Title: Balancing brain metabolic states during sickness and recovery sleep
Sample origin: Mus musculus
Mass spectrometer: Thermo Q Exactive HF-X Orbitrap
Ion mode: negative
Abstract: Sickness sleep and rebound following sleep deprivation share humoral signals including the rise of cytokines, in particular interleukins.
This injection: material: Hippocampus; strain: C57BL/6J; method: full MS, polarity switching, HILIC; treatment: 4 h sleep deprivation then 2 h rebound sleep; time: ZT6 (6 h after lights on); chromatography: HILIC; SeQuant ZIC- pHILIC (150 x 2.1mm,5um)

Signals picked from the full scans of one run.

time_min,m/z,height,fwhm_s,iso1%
4.57,106.0408,5.8e6,4,-
4.59,135.0659,1.2e8,8,0
4.59,191.0193,1.1e7,11,-
4.59,129.0190,8.7e6,10,-
4.59,279.1249,5.6e6,12,8
4.59,91.0218,5.0e6,17,-
4.61,136.0692,6.7e6,16,2
4.63,94.9804,1.2e7,9,-
4.63,87.0449,7.2e6,21,5
4.67,128.0349,1.4e7,9,5
4.69,135.0659,1.0e8,8,0
4.72,124.9910,4.8e7,4,2
4.72,94.9803,1.4e7,9,-
4.72,111.0197,1.2e7,3,-
4.72,91.0218,5.0e6,9,-
4.78,111.0197,1.6e7,5,5
4.78,128.0349,1.1e7,11,-
4.82,124.9910,3.9e7,8,-
4.82,243.0616,2.4e7,16,10
4.84,91.0218,5.3e6,14,-
4.87,111.0196,1.6e7,6,-
4.89,115.0761,5.4e6,19,-
4.93,124.9910,3.0e7,14,-
4.93,111.0197,1.2e7,8,-
4.95,103.0146,6.1e6,7,-
4.95,129.0190,5.8e6,18,-
4.99,128.0350,7.6e6,5,-
5.03,135.0309,9.8e6,7,-
5.04,191.0192,5.6e6,26,-
5.06,328.0444,5.3e6,36,12
5.10,135.0308,1.1e7,11,5
5.14,128.0349,7.5e6,14,-
5.14,106.0407,5.1e6,9,-
5.19,94.9803,1.3e7,6,-
5.19,164.0713,1.1e7,17,10
5.19,115.0761,5.5e6,19,-
5.21,174.0984,1.6e7,17,-
5.25,94.9803,1.4e7,17,-
5.31,128.0349,5.3e6,11,-
5.36,166.0538,1.2e7,12,-
5.36,91.0218,5.4e6,26,-
5.36,115.0761,5.3e6,6,-
5.38,94.9803,1.4e7,9,-
5.44,94.9803,1.4e7,12,-
5.48,94.9803,1.3e7,6,-
5.48,115.0761,5.3e6,15,-
5.48,191.0192,4.8e6,26,-
5.63,91.0218,5.6e6,17,-
5.72,166.0538,1.2e7,10,-
5.74,94.9803,1.5e7,16,-
5.76,91.0218,5.8e6,8,-
5.78,129.0190,5.1e6,9,-
5.91,94.9803,1.6e7,5,-
5.91,115.0761,5.4e6,15,-
5.95,137.1041,1.0e7,6,-
5.97,128.0350,5.6e6,6,-
5.99,130.0870,1.6e7,5,7
5.99,166.0539,1.2e7,5,-
6.01,129.0190,5.9e6,12,-
6.01,91.0219,5.6e6,5,-
6.04,130.0869,1.5e7,8,-
6.04,166.0539,1.2e7,5,-
6.06,94.9804,1.6e7,5,-
6.08,128.0350,5.8e6,9,-
6.10,91.0218,6.0e6,8,-
6.12,94.9803,1.7e7,7,-
6.16,91.0218,5.6e6,5,-
6.21,129.0190,6.8e6,15,-
6.21,128.0350,5.7e6,9,-
6.23,91.0218,5.8e6,6,-
6.29,267.0729,4.5e7,12,11
6.29,91.0218,5.9e6,3,-
6.31,129.0190,6.9e6,5,-
6.33,130.0869,7.0e6,11,-
6.36,151.0257,6.2e6,18,-
6.36,91.0218,6.0e6,6,-
6.36,157.1230,4.8e6,68,-
6.38,94.9803,1.9e7,5,-
6.40,129.0190,7.0e6,21,-
6.40,128.0350,5.7e6,10,-
6.46,94.9803,2.0e7,5,-
6.49,166.0539,1.2e7,46,-
6.49,199.0372,7.4e6,36,-
6.49,91.0218,6.1e6,12,-
6.51,94.9803,2.0e7,8,-
6.55,128.0350,6.3e6,7,-
6.59,96.9694,1.2e7,9,-
6.66,94.9804,2.0e7,19,-
6.66,96.9695,1.5e7,5,-
6.66,128.0350,6.2e6,18,-
6.68,98.9666,6.8e6,7,-
6.68,91.0219,5.7e6,10,-
6.70,96.9695,2.5e7,7,-
6.74,98.9666,8.4e6,3,-
6.81,96.9695,3.3e7,6,-
6.81,98.9666,1.2e7,6,-
6.81,91.0219,5.1e6,6,-
6.87,96.9695,4.0e7,5,-
6.89,129.0190,7.5e6,8,-
6.91,96.9695,5.4e7,8,-
6.91,135.0296,1.2e7,8,-
6.93,98.9666,1.5e7,5,-
6.96,246.0567,5.7e6,34,7
6.96,91.0219,5.3e6,24,-
7.00,135.0296,2.6e7,6,4
7.00,208.9854,6.2e6,23,-
7.02,96.9695,5.9e7,5,-
7.04,98.9666,2.1e7,5,-
7.04,135.0296,1.6e7,7,7
7.08,173.0087,5.2e6,17,6
7.10,128.0350,6.3e6,6,-
7.11,317.0982,1.0e7,9,14
7.11,129.0190,7.7e6,11,-
7.13,96.9695,7.4e7,10,0
7.13,208.9854,7.0e6,12,7
7.13,208.9342,5.7e6,27,-
7.15,116.0714,6.3e6,8,5
7.17,96.9695,6.9e7,7,1
7.21,226.9959,1.9e7,29,7
7.21,129.0190,8.0e6,8,-
7.21,128.0350,6.5e6,10,-
7.26,94.9804,1.8e7,5,-
7.26,115.0761,5.1e6,19,-
7.30,94.9803,1.9e7,5,-
7.32,166.0539,1.2e7,10,-
7.34,91.0218,6.5e6,33,-
7.36,94.9804,2.0e7,10,-
7.36,114.0557,4.9e6,10,5
7.38,166.0539,1.2e7,29,-
7.40,129.0190,8.9e6,5,-
7.47,115.0761,5.3e6,12,-
7.51,94.9804,2.0e7,6,-
7.55,94.9804,1.8e7,6,-
7.62,94.9803,1.9e7,15,-
7.62,115.0761,5.1e6,20,-
7.64,128.0350,7.2e6,8,-
7.68,180.0662,8.3e6,5,-
7.70,129.0190,1.0e7,9,-
7.73,245.0425,2.6e7,10,6
7.73,180.0662,1.3e7,7,10
7.73,182.0728,6.4e6,9,8
7.75,190.0934,1.1e7,10,-
7.77,91.0218,6.1e6,9,-
7.85,91.0218,6.6e6,19,-
7.85,157.1230,4.9e6,70,-
7.88,94.9804,1.7e7,5,-
7.92,94.9803,1.9e7,14,-
7.94,147.0295,6.8e6,28,-
7.96,115.0761,5.0e6,9,-
7.98,191.0193,1.2e7,118,7
7.98,181.0713,5.7e6,9,6
8.04,166.0539,1.0e7,23,-
8.04,226.9959,5.5e6,5,6
8.09,91.0218,6.2e6,9,-
8.11,308.0979,1.9e7,10,12
8.11,94.9803,1.7e7,19,-
8.11,115.0761,5.1e6,14,-
8.15,94.9803,1.7e7,5,-
8.15,128.0350,6.0e6,7,-
8.19,129.0190,1.2e7,20,-
8.19,147.0295,8.4e6,23,5
8.22,191.0192,1.1e7,17,-
8.28,157.1229,5.1e6,11,-
8.30,128.0349,6.8e6,13,-
8.30,91.0218,6.4e6,13,-
8.32,176.0276,2.4e7,7,-
8.32,87.0085,1.6e7,8,-
8.32,129.0190,9.6e6,13,-
8.32,367.0508,5.9e6,17,15
8.37,124.0070,2.4e7,3,-
8.37,87.0085,1.8e7,11,4
8.37,174.0167,1.8e7,12,21
8.37,359.0420,1.3e7,12,15
8.37,115.0033,7.5e6,13,-
8.37,385.0615,5.3e6,15,12
8.39,175.0242,5.4e8,11,7
8.39,124.0069,4.6e7,6,-
8.39,351.0561,1.9e7,10,14
8.39,115.0033,7.6e6,7,4
8.39,128.0349,6.6e6,3,-
8.39,147.0295,6.6e6,4,-
8.39,118.0506,6.1e6,10,6
8.45,126.0027,1.7e7,4,2
8.45,128.0349,6.6e6,16,-
8.45,157.1229,5.3e6,30,-
8.47,125.0104,7.8e6,7,-
8.47,91.0218,6.2e6,4,-
8.48,129.0189,5.3e6,14,-
8.50,300.0387,9.5e6,12,9
8.50,197.0215,5.3e6,4,-
8.52,124.0069,8.0e8,6,3
8.56,124.0069,8.9e8,10,2
8.56,249.0214,5.7e7,9,4
8.56,79.9572,1.4e7,9,-
8.56,125.0063,6.9e6,11,-
8.58,381.1093,1.9e7,9,10
8.58,197.0215,1.1e7,4,5
8.60,171.0060,2.6e7,10,3
8.60,256.0950,1.6e7,10,8
8.61,318.0951,1.9e7,10,10
8.61,94.9803,1.7e7,9,-
8.63,124.0070,5.4e8,7,-
8.63,130.0617,1.3e7,3,17
8.65,88.0401,3.6e7,3,-
8.67,88.0401,7.3e7,6,-
8.67,94.9803,1.6e7,35,-
8.69,93.0343,4.9e6,19,-
8.71,147.0295,6.4e6,6,4
8.73,88.0402,2.3e8,4,4
8.73,130.0618,2.1e8,8,4
8.74,91.0218,6.3e6,19,-
8.76,88.0401,2.8e8,7,3
8.76,346.0549,2.7e8,9,11
8.76,130.0618,2.1e8,4,4
8.76,261.1310,1.2e7,8,8
8.76,112.0513,7.7e6,8,5
8.76,128.0350,6.6e6,6,-
8.86,110.9850,1.7e7,4,1
8.88,78.9588,5.4e6,12,-
8.89,152.5342,3.1e7,4,-
8.89,128.0350,8.2e6,9,-
8.89,91.0218,6.7e6,7,-
8.89,115.0761,5.1e6,11,-
8.91,145.0615,5.4e7,3,-
8.91,110.9850,1.5e7,7,1
8.93,124.0070,6.2e6,3,-
8.95,306.0758,3.8e8,10,11
8.95,145.0614,2.4e8,3,8
8.95,540.0529,2.2e7,9,16
8.95,272.0883,1.5e7,10,11
8.95,662.1013,1.0e7,9,22
8.95,127.0509,9.8e6,4,-
8.97,161.0451,7.5e6,7,6
8.99,146.0454,1.1e8,3,-
9.01,145.0616,3.4e8,7,5
9.01,127.0510,1.4e7,6,5
9.02,128.0350,5.8e7,6,-
9.02,102.0557,2.6e7,4,-
9.02,91.0218,6.5e6,14,-
9.02,157.1229,5.2e6,17,-
9.02,115.0761,4.9e6,13,-
9.04,146.0641,1.7e7,7,12
9.06,147.0487,4.6e7,4,3
9.06,188.0560,2.7e7,9,7
9.06,146.0420,5.5e6,6,-
9.10,146.0454,9.7e8,10,0
9.10,147.0486,5.8e7,8,2
9.10,152.0592,7.3e6,9,-
9.12,128.0350,8.4e7,10,6
9.12,102.0557,7.2e7,8,5
9.12,174.9562,5.1e6,10,-
9.15,80.9745,1.2e7,3,-
9.17,228.0274,7.7e6,6,-
9.17,115.0761,5.2e6,16,-
9.19,78.9588,1.2e7,4,-
9.19,130.0505,6.5e6,3,-
9.23,162.9563,7.2e6,6,-
9.25,80.9745,5.6e7,8,-
9.25,182.0582,1.0e7,9,5
9.25,244.0585,1.0e7,10,5
9.27,156.0298,5.1e6,4,-
9.28,174.0353,9.4e6,7,-
9.28,174.0342,5.4e6,6,-
9.30,132.0298,1.3e8,7,-
9.30,130.0506,6.3e7,7,6
9.30,174.0438,1.4e7,9,-
9.30,174.0596,9.6e6,12,8
9.32,175.0434,1.3e8,11,3
9.32,104.0350,8.4e6,4,3
9.34,174.0402,1.8e9,11,0
9.34,130.0506,7.1e7,8,6
9.34,214.0481,6.0e7,9,5
9.34,88.0401,2.7e7,11,3
9.34,178.0536,1.4e7,11,-
9.34,114.0193,9.9e6,9,4
9.34,112.0401,8.0e6,10,5
9.36,156.0298,8.6e6,9,6
9.36,115.0033,8.1e6,9,4
9.40,132.0298,1.4e8,7,4
9.40,157.1229,5.2e6,14,-
9.40,225.0987,5.2e6,9,11
9.41,115.0761,4.9e6,19,-
9.43,94.9803,1.3e7,8,-
9.49,346.0537,4.9e6,8,10
9.51,171.0060,6.0e7,9,3
9.51,343.0192,8.8e6,7,7
9.53,94.9803,1.4e7,4,-
9.56,117.0190,3.7e7,7,-
9.56,323.0278,3.4e7,10,10
9.56,94.9804,1.4e7,4,-
9.60,229.0113,5.7e6,9,6
9.62,117.0190,6.9e7,8,4
9.62,94.9804,1.4e7,4,-
9.62,96.9693,1.0e7,9,-
9.62,91.0218,6.2e6,35,-
9.64,147.0295,1.2e7,3,10
9.66,558.0634,1.3e7,9,15
9.68,147.0295,4.8e7,3,2
9.68,239.1144,1.4e7,8,12
9.68,168.9903,1.0e7,8,4
9.71,96.9693,9.5e6,10,-
9.73,129.0190,6.9e6,8,5
9.75,606.0735,2.1e7,10,19
9.75,128.0350,1.7e7,7,-
9.77,210.0280,6.4e6,8,4
9.77,115.0761,5.0e6,17,-
9.82,128.0349,1.7e7,7,-
9.84,426.0212,5.8e7,9,11
9.84,135.0295,5.6e6,10,4
9.86,347.0389,1.7e7,8,11
9.88,140.0114,4.5e7,4,3
9.90,78.9588,1.9e7,4,-
9.92,140.0114,7.1e7,4,2
9.92,237.9881,1.0e7,4,2
9.96,128.0350,1.6e7,27,-
9.97,78.9589,6.9e7,4,0
9.99,96.9693,3.9e8,8,0
9.99,78.9588,8.2e7,8,0
10.01,158.9249,4.9e6,4,-
10.03,194.9460,2.0e8,10,0
10.03,78.9588,9.2e7,8,0
10.03,176.9355,7.4e7,10,0
10.05,292.9228,3.8e7,11,1
10.05,390.8995,6.3e6,11,-
10.05,277.0323,5.3e6,9,6
10.07,179.0556,1.3e8,9,7
10.07,161.0451,5.8e6,7,7
10.09,96.9693,3.9e8,8,-
10.09,133.0139,5.1e7,3,-
10.09,414.8451,1.6e7,12,4
10.09,180.0590,8.8e6,9,3
10.09,512.8217,5.3e6,12,5
10.14,115.0034,1.7e7,4,4
10.14,174.9563,1.4e7,16,-
10.16,259.0218,1.4e7,9,6
10.18,133.0139,3.8e8,4,0
10.20,115.0034,2.5e7,9,3
10.20,134.0172,2.2e7,7,-
10.20,275.0211,5.7e6,7,9
10.20,89.0242,4.9e6,11,4
10.22,133.0138,4.7e8,6,0
10.24,134.0172,1.8e7,9,-
10.25,445.0522,1.3e7,8,12
10.27,96.9694,3.8e7,7,-
10.37,94.9804,8.8e6,45,-
10.37,135.0296,4.9e6,14,4
10.41,96.9693,3.0e7,8,-
10.44,565.0468,2.2e7,8,18
10.44,91.0218,5.6e6,19,-
10.44,115.0761,5.0e6,14,-
10.46,96.9693,2.6e7,9,-
10.50,128.0350,1.2e7,3,-
10.52,133.0139,5.5e6,8,-
10.54,505.9873,1.3e7,9,10
10.56,96.9693,1.8e7,9,-
10.56,402.9939,8.0e6,8,10
10.58,362.0500,2.4e7,9,11
10.61,128.0350,1.1e7,11,-
10.71,259.0218,3.4e7,8,7
10.76,303.0826,2.5e7,8,12
10.76,96.9693,1.1e7,7,-
10.76,285.0721,9.7e6,7,11
10.76,151.0376,5.6e6,4,21
10.78,151.0377,8.2e6,7,14
10.80,156.9456,2.1e8,3,-
10.80,86.9744,8.7e7,3,-
10.80,479.0462,1.3e7,6,11
10.80,176.9602,8.9e6,3,-
10.82,360.9487,6.0e6,6,-
10.84,174.9561,2.0e9,4,-
10.84,86.9744,2.5e8,4,2
10.84,214.9361,8.8e6,20,16
10.86,86.9745,2.7e8,7,2
10.88,156.9456,5.6e8,12,1
10.88,350.9197,5.0e8,14,2
10.88,78.9588,1.0e8,9,-
10.88,94.9901,9.6e7,10,1
10.88,526.8834,8.6e7,14,4
10.88,176.9602,2.7e7,8,-
10.88,174.9517,1.7e7,13,-
10.88,158.9248,7.3e6,11,-
10.88,702.8479,7.2e6,17,10
10.88,372.8890,6.4e6,13,15
10.88,174.9620,6.4e6,14,-
10.88,87.7309,4.9e6,14,-
10.89,86.9744,3.2e8,9,1
10.89,175.9594,2.5e7,16,-
10.89,174.9368,1.3e7,11,-
10.89,174.9596,1.1e7,12,14
10.91,174.9524,1.5e7,13,-
10.93,174.9751,1.2e7,17,-
10.99,174.9388,6.5e6,8,-
11.02,128.0349,9.7e6,4,-
11.02,174.9379,9.7e6,19,-
11.06,86.9744,1.3e8,4,-
11.12,96.9598,7.6e6,4,-
11.19,214.9361,4.9e6,6,-
11.21,272.9234,4.2e7,12,1
11.21,78.9588,2.7e7,10,-
11.21,96.9598,1.4e7,6,-
